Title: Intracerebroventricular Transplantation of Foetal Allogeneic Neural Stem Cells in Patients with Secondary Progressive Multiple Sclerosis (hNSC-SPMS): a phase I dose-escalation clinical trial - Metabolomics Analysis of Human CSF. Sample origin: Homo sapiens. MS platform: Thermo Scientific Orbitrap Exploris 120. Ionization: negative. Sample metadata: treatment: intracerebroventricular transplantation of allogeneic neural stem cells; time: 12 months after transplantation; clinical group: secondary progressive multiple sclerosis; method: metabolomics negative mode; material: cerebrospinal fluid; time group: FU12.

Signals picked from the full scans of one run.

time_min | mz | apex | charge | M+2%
2.92 | 647.1096 | 1.2e5 | - | -
2.92 | 329.2884 | 1.1e5 | - | -
2.92 | 569.3289 | 1.1e5 | - | -
2.92 | 663.1046 | 9.6e4 | - | -
2.92 | 173.0456 | 7.2e4 | - | -
2.92 | 572.1117 | 7.7e5 | - | -
2.92 | 134.8946 | 7.6e5 | - | -
2.92 | 391.3149 | 6.9e5 | - | -
2.92 | 929.1326 | 3.0e5 | 1 | 85
2.92 | 470.2608 | 2.3e5 | - | -
2.92 | 441.2630 | 2.2e5 | - | -
2.92 | 799.1247 | 1.8e5 | - | -
2.92 | 614.3583 | 1.5e5 | - | -
2.92 | 747.1351 | 1.3e5 | - | -
2.92 | 840.1601 | 1.2e5 | - | -
2.92 | 599.1312 | 1.2e5 | - | -
2.92 | 597.5103 | 1.0e5 | - | -
2.92 | 74.9907 | 9.3e4 | - | -
2.92 | 590.3385 | 9.3e4 | - | -
2.92 | 372.1199 | 8.0e4 | - | -
2.92 | 179.0350 | 7.7e4 | - | -
2.92 | 128.9329 | 6.9e4 | - | -
2.93 | 419.1515 | 1.5e5 | - | -
2.93 | 115.0401 | 8.6e4 | - | -
2.93 | 372.2939 | 8.1e4 | - | -
2.93 | 507.0310 | 7.7e4 | - | -
2.93 | 687.1127 | 3.7e5 | 1 | 19
2.93 | 838.1608 | 1.8e5 | - | -
2.93 | 168.9894 | 7.2e4 | - | -
2.94 | 391.3059 | 6.9e5 | 1 | -
2.94 | 811.1419 | 5.1e5 | 1 | 88
2.94 | 417.3406 | 3.7e5 | - | -
2.94 | 595.1023 | 3.1e5 | 1 | -
2.94 | 501.0859 | 2.2e5 | 1 | -
2.94 | 653.1435 | 1.8e5 | - | -
2.94 | 525.2012 | 9.8e4 | - | -
2.94 | 523.0617 | 8.9e4 | - | -
2.94 | 733.1751 | 8.8e4 | - | -
2.94 | 366.2218 | 7.6e4 | - | -
2.94 | 728.1766 | 7.3e4 | - | -
2.94 | 114.9493 | 6.8e4 | - | -
2.94 | 123.9021 | 5.6e5 | - | -
2.94 | 731.0667 | 5.3e5 | - | -
2.94 | 858.0933 | 5.1e5 | 1 | 57
2.94 | 821.1165 | 3.5e5 | 1 | 72
2.94 | 733.0645 | 2.3e5 | - | -
2.94 | 93.0206 | 1.8e5 | - | -
2.94 | 884.1116 | 1.7e5 | 1 | 70
2.94 | 655.1229 | 1.3e5 | 1 | -
2.94 | 745.1174 | 9.3e4 | - | -
2.94 | 222.1249 | 9.2e4 | - | -
2.94 | 725.1047 | 7.9e4 | - | -
2.94 | 653.0883 | 7.1e4 | - | -
2.95 | 857.0932 | 4.7e5 | - | -
2.95 | 92.9280 | 1.9e5 | - | -
2.95 | 475.1317 | 1.1e6 | 1 | 29
2.95 | 511.1083 | 6.8e5 | 1 | 55
2.95 | 65.0145 | 4.2e5 | - | -
2.95 | 535.1527 | 3.7e5 | 1 | -
2.95 | 138.8602 | 9.0e4 | - | -
2.95 | 392.3171 | 7.6e4 | - | -
2.96 | 538.1275 | 9.7e4 | - | -
2.96 | 143.9914 | 8.9e4 | - | -
2.96 | 729.1780 | 1.2e6 | 1 | 33
2.96 | 136.8632 | 3.8e5 | - | -
2.96 | 376.2974 | 3.4e5 | - | -
2.96 | 726.1783 | 1.7e5 | 1 | -
2.96 | 158.8709 | 1.2e5 | - | -
2.96 | 576.1065 | 8.0e4 | - | -
2.96 | 801.1078 | 1.9e5 | 1 | -
2.96 | 669.2982 | 6.9e4 | - | -
2.97 | 425.0710 | 1.2e5 | - | -
2.97 | 958.1504 | 7.2e4 | - | -
2.97 | 870.1654 | 7.0e4 | - | -
2.97 | 157.0870 | 7.0e4 | - | -
2.97 | 445.0846 | 4.1e5 | 1 | 22
2.97 | 519.1035 | 9.6e4 | - | -
2.97 | 645.1304 | 8.8e4 | 1 | -
2.98 | 721.1281 | 1.4e6 | 1 | 71
2.98 | 149.0096 | 5.9e5 | - | -
2.98 | 748.1464 | 5.8e5 | 1 | 41
2.98 | 725.1236 | 3.3e5 | 1 | -
2.98 | 389.0765 | 3.0e5 | 1 | 22
2.98 | 241.0390 | 1.9e5 | - | -
2.98 | 387.0970 | 1.4e5 | - | -
2.98 | 671.1185 | 1.3e5 | 1 | -
2.98 | 167.0201 | 1.2e5 | - | -
2.98 | 507.0853 | 1.2e5 | - | -
2.98 | 463.0960 | 1.1e5 | - | -
2.98 | 448.0639 | 9.4e4 | - | -
2.98 | 881.0828 | 6.8e4 | - | -
2.98 | 209.0127 | 2.3e5 | - | -
2.98 | 401.2908 | 1.1e5 | - | -
2.98 | 115.0037 | 9.9e4 | - | -
2.98 | 449.0606 | 7.9e4 | - | -
2.98 | 121.0155 | 7.6e4 | - | -
2.99 | 415.3065 | 1.4e6 | 1 | 5
2.99 | 134.8947 | 9.3e5 | - | -
2.99 | 391.2621 | 5.2e5 | 1 | 37
2.99 | 731.1568 | 1.1e5 | - | -
2.99 | 933.1294 | 1.1e5 | 1 | -
2.99 | 809.1612 | 9.7e4 | 1 | 54
2.99 | 267.2330 | 6.4e5 | 1 | -
2.99 | 871.1654 | 1.0e5 | - | -
2.99 | 869.1646 | 8.5e4 | - | -
3.00 | 116.9725 | 2.6e5 | - | -
3.00 | 118.9695 | 9.4e4 | - | -
3.00 | 597.5283 | 8.4e4 | - | -
3.00 | 341.1740 | 1.5e5 | - | -
3.00 | 357.0139 | 1.1e5 | - | -
3.00 | 194.9058 | 1.1e5 | - | -
3.00 | 418.3441 | 9.4e4 | - | -
3.00 | 425.1855 | 7.3e4 | - | -
3.00 | 132.8679 | 1.4e6 | - | -
3.00 | 403.3065 | 8.3e5 | 1 | -
3.00 | 734.0642 | 1.2e5 | - | -
3.00 | 631.0786 | 9.2e4 | - | -
3.00 | 215.0328 | 7.6e4 | - | -
3.01 | 857.0927 | 5.2e5 | 1 | 89
3.01 | 275.0543 | 4.5e5 | - | -
3.01 | 379.2620 | 4.4e5 | - | -
3.01 | 381.2592 | 1.7e5 | - | -
3.01 | 277.0513 | 1.6e5 | - | -
3.01 | 180.0336 | 1.1e5 | - | -
3.01 | 797.1451 | 1.1e5 | - | -
3.01 | 796.1470 | 8.0e4 | - | -
3.01 | 527.2536 | 7.8e4 | - | -
3.01 | 580.0708 | 7.2e4 | - | -
3.01 | 825.1121 | 7.0e4 | - | -
3.01 | 783.1115 | 8.2e5 | - | -
3.01 | 806.1344 | 7.1e5 | 1 | -
3.01 | 821.1166 | 5.2e5 | - | -
3.02 | 747.1357 | 6.7e5 | 1 | -
3.02 | 93.0207 | 1.7e5 | - | -
3.02 | 256.8463 | 1.5e5 | - | -
3.02 | 873.1416 | 6.7e4 | - | -
3.02 | 701.1646 | 1.3e5 | - | -
3.03 | 603.0861 | 4.2e5 | 1 | 22
3.03 | 120.0316 | 3.6e5 | - | -
3.03 | 579.0414 | 1.7e5 | - | -
3.03 | 311.9813 | 6.9e4 | - | -
3.03 | 657.1384 | 1.1e6 | 1 | 31
3.03 | 509.0645 | 9.2e5 | 1 | 21
3.03 | 539.0933 | 5.4e5 | 1 | 25
3.03 | 567.0879 | 4.0e5 | 1 | -
3.03 | 304.9643 | 3.4e5 | - | -
3.03 | 725.1257 | 2.9e5 | 1 | -
3.03 | 437.0249 | 1.8e5 | - | -
3.03 | 453.0369 | 1.8e5 | - | -
3.03 | 606.0609 | 1.6e5 | - | -
3.03 | 467.0539 | 1.4e5 | - | -
3.03 | 700.1459 | 1.2e5 | - | -
3.03 | 696.1494 | 1.1e5 | - | -
3.04 | 671.1542 | 7.0e5 | 1 | 38
3.04 | 599.0601 | 3.2e5 | 1 | 28
3.04 | 727.0746 | 2.8e5 | - | -
3.04 | 675.0971 | 2.4e5 | - | -
3.04 | 884.1121 | 2.2e5 | - | -
3.04 | 732.1342 | 1.5e5 | - | -
3.04 | 147.9588 | 1.5e5 | - | -
3.04 | 751.1270 | 1.4e5 | - | -
3.04 | 147.0187 | 8.2e4 | - | -
3.04 | 806.1591 | 9.4e5 | 1 | 14
3.04 | 789.1444 | 6.0e5 | 1 | 59
3.04 | 724.1080 | 5.3e5 | - | -
3.04 | 599.0780 | 4.2e5 | 1 | -
3.04 | 727.1038 | 2.0e5 | - | -
3.04 | 596.1022 | 1.5e5 | - | -
3.04 | 747.1155 | 1.5e5 | - | -
3.04 | 217.8540 | 1.2e5 | - | -
3.04 | 655.0683 | 1.1e5 | - | -
3.05 | 248.0800 | 4.0e5 | - | -
3.05 | 685.1153 | 1.5e6 | 1 | 30
3.05 | 811.1424 | 7.2e5 | 1 | 75
3.05 | 670.1209 | 5.2e5 | 1 | 21
3.05 | 784.1108 | 4.1e5 | 1 | -
3.05 | 661.1254 | 3.3e5 | 1 | 87
3.05 | 795.1471 | 3.1e5 | 1 | 97
3.05 | 822.1171 | 3.1e5 | - | -
3.05 | 579.0704 | 3.0e5 | 1 | -
3.05 | 838.1609 | 2.0e5 | 1 | 36
3.05 | 824.1140 | 1.8e5 | - | -
3.05 | 389.0765 | 1.2e5 | - | -
3.05 | 749.1341 | 1.1e5 | - | -
3.05 | 759.1706 | 9.1e4 | - | -
3.05 | 315.0579 | 8.3e4 | - | -
3.05 | 341.2697 | 7.9e4 | - | -
3.05 | 707.0766 | 4.0e5 | 1 | 67
3.05 | 808.1332 | 3.7e5 | 1 | -
3.05 | 68.9958 | 3.6e5 | - | -
3.05 | 881.0833 | 2.0e5 | 1 | 51
3.05 | 535.1531 | 1.7e5 | 1 | -
3.05 | 919.0582 | 1.5e5 | 1 | 45
3.05 | 918.0601 | 1.2e5 | - | -
3.05 | 524.1347 | 7.9e4 | - | -
3.05 | 468.2897 | 7.2e4 | - | -
3.06 | 822.1664 | 9.6e4 | - | -
3.06 | 728.1029 | 8.9e4 | - | -
3.06 | 669.1205 | 7.3e5 | - | -
3.06 | 725.1049 | 6.9e5 | 1 | -
3.06 | 750.1271 | 2.7e5 | - | -
3.06 | 752.1239 | 1.3e5 | - | -
3.06 | 535.4029 | 9.9e4 | - | -
3.06 | 115.0401 | 7.9e4 | - | -
3.07 | 597.0812 | 1.3e6 | 1 | -
3.07 | 723.1077 | 9.8e5 | - | -
3.07 | 91.0220 | 7.3e5 | - | -
3.07 | 376.2974 | 3.4e5 | - | -
3.07 | 431.0326 | 1.7e5 | - | -
3.07 | 449.2944 | 1.3e5 | - | -
3.07 | 242.0561 | 1.2e5 | - | -
3.07 | 525.1120 | 1.0e5 | - | -
3.07 | 241.2173 | 8.5e4 | - | -
3.07 | 194.9058 | 8.1e4 | - | -
3.07 | 474.3881 | 7.0e4 | - | -
3.07 | 155.0018 | 6.1e5 | - | -
3.07 | 283.2643 | 3.5e5 | 1 | -
3.07 | 594.3759 | 1.1e5 | - | -
3.07 | 306.2011 | 1.0e5 | - | -
3.07 | 171.1027 | 9.3e4 | - | -
3.07 | 535.4129 | 8.9e4 | - | -
3.07 | 465.1443 | 8.6e4 | - | -
3.07 | 315.0818 | 8.6e4 | - | -
3.07 | 611.3291 | 8.2e4 | - | -
3.08 | 423.0740 | 1.9e5 | - | -
3.08 | 447.1357 | 9.8e4 | - | -
3.08 | 298.1564 | 8.8e4 | - | -
3.08 | 534.3544 | 8.8e4 | - | -
3.08 | 391.2622 | 7.9e4 | - | -
3.08 | 351.2028 | 7.1e4 | - | -
3.08 | 418.3255 | 6.8e4 | - | -
3.09 | 132.8679 | 1.2e6 | - | -
3.09 | 365.2185 | 5.7e5 | 1 | -
3.09 | 523.0623 | 2.5e5 | 1 | -
3.09 | 745.1184 | 1.6e5 | - | -
3.09 | 118.9695 | 1.1e5 | - | -
3.09 | 611.3833 | 1.1e5 | - | -
3.09 | 143.9915 | 8.9e4 | - | -
3.09 | 237.0986 | 8.7e4 | - | -
3.09 | 586.5317 | 7.4e4 | - | -
3.09 | 371.1381 | 7.1e4 | - | -
3.09 | 367.2699 | 6.9e4 | - | -
3.09 | 126.9050 | 4.8e5 | - | -
3.09 | 129.0557 | 1.3e5 | - | -
3.09 | 781.0945 | 1.2e5 | 1 | 77
3.09 | 291.2001 | 6.8e4 | - | -
3.09 | 857.0931 | 1.4e6 | 1 | 83
3.09 | 821.1166 | 7.2e5 | 1 | 50
3.09 | 221.1215 | 7.0e5 | 1 | -
3.09 | 299.0988 | 3.4e5 | - | -
3.09 | 884.1123 | 3.3e5 | 1 | 47
3.09 | 242.1762 | 2.6e5 | - | -
3.09 | 94.9808 | 1.7e5 | - | -
3.09 | 805.1042 | 1.5e5 | 1 | -
3.09 | 87.0088 | 1.5e5 | - | -
3.09 | 316.0747 | 1.3e5 | - | -
3.09 | 393.2960 | 9.8e4 | - | -
3.09 | 253.0754 | 9.2e4 | - | -
3.09 | 114.9362 | 8.2e4 | - | -
3.09 | 149.0608 | 7.6e4 | - | -
3.09 | 359.0475 | 6.9e4 | - | -
3.10 | 445.1391 | 4.6e5 | 1 | -
3.10 | 388.2987 | 1.8e5 | - | -
3.10 | 412.3434 | 1.7e5 | - | -
3.10 | 465.3074 | 1.2e5 | - | -
3.10 | 425.0710 | 1.2e5 | - | -
3.10 | 505.0516 | 1.2e5 | 1 | 37
3.10 | 425.1855 | 1.0e5 | - | -
3.10 | 702.5971 | 1.0e5 | - | -
3.10 | 172.9579 | 8.5e4 | - | -
3.10 | 285.0832 | 7.8e4 | - | -
3.10 | 387.1149 | 6.8e4 | - | -
3.10 | 385.1180 | 5.0e5 | - | -
3.10 | 371.0659 | 3.4e5 | 1 | 24
3.10 | 241.0389 | 1.6e5 | - | -
3.10 | 240.0772 | 9.5e4 | - | -
3.10 | 421.0946 | 8.7e4 | - | -
3.10 | 463.0956 | 8.3e4 | - | -
3.10 | 128.0353 | 7.5e4 | - | -
3.10 | 240.0810 | 6.9e4 | - | -
3.11 | 445.0848 | 1.2e6 | 1 | 19
3.11 | 224.0280 | 8.9e5 | - | -
3.11 | 374.0440 | 5.2e5 | - | -
3.11 | 598.1305 | 3.3e5 | - | -
3.11 | 593.3731 | 2.6e5 | - | -
3.11 | 519.3906 | 1.6e5 | - | -
3.11 | 300.0255 | 1.5e5 | - | -
3.11 | 505.1059 | 1.3e5 | - | -
3.11 | 301.0233 | 1.3e5 | - | -
3.11 | 617.4822 | 1.0e5 | - | -
3.11 | 277.1843 | 9.0e4 | - | -
3.11 | 163.0401 | 8.4e4 | - | -
3.11 | 392.3171 | 8.2e4 | - | -
3.11 | 481.0615 | 7.8e4 | - | -
3.11 | 299.0264 | 9.4e5 | - | -
3.11 | 491.3590 | 4.9e5 | 1 | -
3.11 | 375.0420 | 3.6e5 | - | -
3.11 | 467.3145 | 3.3e5 | 1 | 36
3.11 | 236.0962 | 2.0e5 | - | -
3.11 | 180.0336 | 1.4e5 | - | -
3.11 | 225.0077 | 8.0e4 | - | -
3.11 | 126.9359 | 8.0e4 | - | -
3.11 | 329.2882 | 8.0e4 | - | -
3.11 | 366.2218 | 8.0e4 | - | -
3.11 | 215.0329 | 7.2e4 | - | -
3.12 | 614.1254 | 5.3e5 | 1 | 29
3.12 | 551.1300 | 4.4e5 | 1 | 32
3.12 | 521.1009 | 2.3e5 | 1 | -
3.12 | 389.0402 | 1.8e5 | - | -
3.12 | 519.1037 | 1.3e5 | - | -
3.12 | 465.0730 | 8.6e4 | - | -
3.12 | 769.0405 | 7.3e4 | - | -
3.12 | 536.3808 | 2.1e5 | 1 | -
3.12 | 599.5260 | 1.6e5 | - | -
3.12 | 103.0401 | 1.2e5 | - | -
3.12 | 687.5781 | 1.1e5 | 1 | -
3.12 | 799.0692 | 1.1e5 | 1 | 109
3.12 | 767.0431 | 8.3e4 | - | -
3.13 | 595.1018 | 7.7e5 | 1 | 32
3.13 | 658.0973 | 1.9e5 | 1 | 41
3.13 | 631.0784 | 7.6e5 | 1 | 64
3.13 | 275.0544 | 7.1e5 | 1 | 36
3.13 | 510.3650 | 5.5e5 | - | -
3.13 | 311.2956 | 2.5e5 | 1 | -
3.13 | 512.3618 | 2.5e5 | - | -
3.13 | 169.8336 | 1.9e5 | - | -
3.13 | 871.1441 | 1.1e5 | 1 | 90
3.13 | 323.2204 | 1.0e5 | - | -
3.13 | 115.0037 | 9.7e4 | - | -
3.13 | 807.6020 | 9.3e4 | 1 | -
3.13 | 485.2711 | 9.2e4 | - | -
3.13 | 340.2103 | 8.8e4 | - | -
3.13 | 663.5057 | 8.7e4 | 1 | -
3.13 | 897.8130 | 7.4e4 | - | -
3.13 | 723.1261 | 6.7e4 | - | -
3.14 | 134.8947 | 1.4e6 | - | -
3.14 | 511.4732 | 9.4e5 | 1 | -
3.14 | 729.6255 | 7.4e5 | 1 | 16
3.14 | 533.4552 | 7.4e5 | 1 | 9
3.14 | 417.3406 | 5.9e5 | 1 | -
3.14 | 112.9880 | 5.3e5 | - | -
3.14 | 495.3180 | 4.8e5 | 1 | -
3.14 | 341.1740 | 4.0e5 | 1 | 50
3.14 | 313.1916 | 3.8e5 | 1 | 33
3.14 | 135.8948 | 1.9e5 | - | -
3.14 | 291.2096 | 1.6e5 | - | -
3.14 | 717.3562 | 1.4e5 | 1 | -
3.14 | 103.0037 | 1.3e5 | - | -
3.14 | 721.1284 | 9.8e4 | - | -
3.14 | 301.2385 | 8.9e4 | - | -
3.14 | 136.8619 | 8.8e4 | - | -
3.14 | 168.9894 | 8.1e4 | - | -
3.14 | 337.2361 | 8.6e5 | 1 | -
3.14 | 136.8917 | 4.8e5 | - | -
3.14 | 791.3753 | 1.8e5 | 1 | 42
3.14 | 561.4377 | 1.8e5 | 1 | -
3.14 | 789.5917 | 1.3e5 | - | -
3.14 | 882.0830 | 1.2e5 | - | -
3.14 | 613.5598 | 1.1e5 | 1 | -
3.14 | 919.0578 | 8.3e4 | - | -
3.14 | 110.9758 | 8.2e4 | - | -
3.14 | 130.9573 | 7.3e4 | - | -
3.14 | 918.0605 | 7.3e4 | - | -
3.14 | 395.1507 | 1.2e5 | - | -
3.14 | 883.0814 | 1.2e5 | 1 | -
3.14 | 953.1222 | 1.1e5 | 1 | -
3.15 | 789.0354 | 5.3e5 | 1 | 58
3.15 | 927.3399 | 3.7e5 | 1 | 58
3.15 | 314.0824 | 1.0e5 | - | -
3.15 | 731.1208 | 1.4e6 | 1 | 38
3.15 | 717.1054 | 2.2e5 | 1 | 57
3.15 | 582.1406 | 9.9e4 | 1 | -
3.15 | 533.1835 | 7.8e4 | - | -
3.15 | 160.9115 | 7.5e4 | - | -
3.16 | 893.1559 | 7.5e5 | 1 | 60
3.16 | 929.1327 | 5.9e5 | 1 | 100
3.16 | 242.1762 | 2.4e5 | - | -
3.16 | 157.1234 | 1.3e5 | - | -
3.16 | 305.1974 | 4.2e5 | 1 | -
3.16 | 956.1511 | 1.6e5 | - | -
3.16 | 645.1302 | 9.2e4 | - | -
3.17 | 934.1283 | 1.2e5 | 1 | -
3.17 | 958.1499 | 1.0e5 | 1 | -
3.17 | 372.2940 | 8.7e4 | - | -
3.17 | 595.1561 | 1.2e6 | 1 | 27
3.17 | 174.8871 | 1.6e5 | - | -
3.18 | 445.0847 | 1.0e6 | 1 | 22
3.18 | 598.1307 | 4.5e5 | 1 | 28
3.18 | 575.1051 | 4.1e5 | 1 | -
3.18 | 349.0551 | 8.1e4 | - | -
3.18 | 611.5440 | 5.4e5 | 1 | -
3.18 | 80.9168 | 4.8e5 | - | -
3.18 | 745.1185 | 3.5e5 | 1 | 43
3.18 | 377.2365 | 2.7e5 | - | -
3.18 | 781.0946 | 2.7e5 | 1 | 59
3.18 | 363.2517 | 2.6e5 | 1 | -
3.18 | 337.3114 | 2.0e5 | 1 | -
3.18 | 161.9136 | 1.8e5 | - | -
3.18 | 596.1020 | 1.3e5 | - | -
3.18 | 655.0684 | 1.0e5 | 1 | 56
